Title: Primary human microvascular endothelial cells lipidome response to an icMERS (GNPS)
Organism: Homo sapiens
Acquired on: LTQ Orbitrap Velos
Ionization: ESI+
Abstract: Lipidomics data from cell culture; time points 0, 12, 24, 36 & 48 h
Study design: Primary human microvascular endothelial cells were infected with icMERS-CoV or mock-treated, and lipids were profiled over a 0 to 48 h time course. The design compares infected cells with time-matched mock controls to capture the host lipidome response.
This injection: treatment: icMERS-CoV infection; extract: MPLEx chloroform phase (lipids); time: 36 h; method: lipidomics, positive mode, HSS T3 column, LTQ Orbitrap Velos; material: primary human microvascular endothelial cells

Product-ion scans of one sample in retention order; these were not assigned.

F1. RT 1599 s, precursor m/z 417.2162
strong (>30%): 361.1352
medium (5-30%): 399.3418 363.1736 319.1593 375.2436
weak (<5%): 305.1491 362.1785

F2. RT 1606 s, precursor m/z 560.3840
strong (>30%): 102.1270
medium (5-30%): 459.2669 501.2935 205.0983 419.3494 417.2163 515.3318 123.0808 196.1703 272.1248 155.8629
weak (<5%): 415.0480 110.9753 314.9763 135.8880 102.9927

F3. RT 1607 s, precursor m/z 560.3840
strong (>30%): 542.3284 515.3165 543.3621
medium (5-30%): 525.3108 419.4709 503.6864 473.2197 448.2725 447.2789 524.4581 551.8195 501.3535 526.9504 425.4993 516.4781 517.5115 293.2146 507.3071

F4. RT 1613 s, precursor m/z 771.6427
strong (>30%): 736.6105 753.7269
medium (5-30%): 762.6612 754.7009 741.5544 577.6082 630.6744 711.7030 407.3303 739.7726 659.5100 735.6467 459.2203 727.6603 571.3538 693.2169 265.9117 473.3724

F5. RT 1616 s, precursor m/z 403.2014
strong (>30%): 347.1581 385.2941
medium (5-30%): 217.1017 329.1134 357.3358 291.0554 313.3858 386.2191 348.1625 263.2787
weak (<5%): 149.0898 281.1944 283.2692 311.3314 367.4453 277.2287 300.2944 189.2191

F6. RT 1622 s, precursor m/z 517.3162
strong (>30%): 461.2758 109.1009 149.0594 163.1117 499.4503 272.9034 464.0950 381.4513 216.2613 343.2686 389.1343 418.1094 139.1803 474.8467

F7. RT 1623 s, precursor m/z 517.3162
strong (>30%): 499.3444 461.2330
medium (5-30%): 471.4970 500.2582 459.3529 481.4666 443.2728 460.5178 485.4097 403.1752 405.3558 454.4786 441.2837
weak (<5%): 233.2030 487.2921 473.3349 391.2491 261.3008

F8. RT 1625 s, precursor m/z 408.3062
strong (>30%): 250.1875 221.1741 266.1671 362.3643 406.3380 390.3827 249.1773
medium (5-30%): 222.2634 220.1826 389.4449 363.2416 334.3286 391.4184 294.2198 248.1982 267.1957
weak (<5%): 352.4011 295.1977

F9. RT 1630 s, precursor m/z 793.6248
strong (>30%): 408.3870 608.6663 776.6354 775.6505 757.7924
medium (5-30%): 606.5370 750.5973 784.7560 653.5190 758.6575 437.2166 670.6735 782.1606 735.6629 763.0460 652.6525 733.5208 689.6832

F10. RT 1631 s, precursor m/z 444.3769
strong (>30%): 311.3347 427.3886 426.3434
medium (5-30%): 257.2932 386.2992 436.0073 345.2811 300.3696 296.9744
weak (<5%): 286.3240 224.2408 388.3165 223.1235 285.1015 409.4328 400.0686 312.1884 408.4992

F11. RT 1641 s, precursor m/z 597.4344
strong (>30%): 580.4418 579.4596
medium (5-30%): 541.3129 513.4184 537.5844 534.5267 562.5800 495.3433 561.5126 512.2217
weak (<5%): 539.5186 542.1451 481.4982 523.5465 509.4254 552.2740 311.2940 496.4260

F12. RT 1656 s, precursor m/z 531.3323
strong (>30%): 419.2875 475.3012 513.3207
medium (5-30%): 446.3901 473.4881 377.2749 514.2519 495.5524
weak (<5%): 485.4307 459.4326 471.2058 445.4457 250.2386 496.3133 265.2598 404.3292
